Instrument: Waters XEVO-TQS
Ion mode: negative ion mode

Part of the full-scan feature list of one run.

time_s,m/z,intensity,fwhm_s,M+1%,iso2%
743,173.364,1.5e6,29,-,-
746,76.689,7.0e6,47,-,-
746,76.817,6.5e6,126,-,-
746,172.468,5.7e6,103,-,-
746,172.404,4.8e6,113,-,-
746,265.233,3.9e6,61,-,-
746,311.133,3.8e6,58,-,-
746,136.040,3.5e6,116,-,-
746,256.655,3.2e6,45,-,-
746,119.329,3.2e6,126,-,-
746,283.862,2.9e6,113,-,-
746,241.226,2.9e6,32,-,-
746,240.906,2.6e6,53,-,-
746,204.863,2.3e6,42,-,-
746,353.064,1.8e6,34,-,-
748,256.078,4.3e6,74,-,-
748,420.599,3.1e6,45,-,-
748,284.246,3.1e6,132,-,-
748,310.749,2.9e6,97,-,-
748,280.853,2.1e6,26,-,-
748,324.577,1.8e6,11,-,-
748,146.923,1.7e6,24,-,-
751,451.262,4.5e6,134,-,-
751,156.975,4.5e6,103,-,-
751,264.721,3.7e6,166,-,-
751,283.990,2.7e6,108,-,-
751,293.209,2.4e6,113,-,-
751,278.869,2.0e6,50,-,-
751,278.805,2.0e6,55,-,-
751,198.717,1.7e6,24,-,-
754,172.724,7.9e6,119,-,-
754,154.734,5.4e6,97,-,-
754,264.657,4.2e6,47,-,-
754,196.924,4.0e6,140,-,-
754,338.661,3.2e6,18,-,-
754,262.736,3.1e6,26,-,-
754,269.010,2.5e6,26,-,-
754,196.476,2.1e6,18,-,-
754,117.153,2.0e6,13,-,-
754,266.833,1.9e6,24,-,-
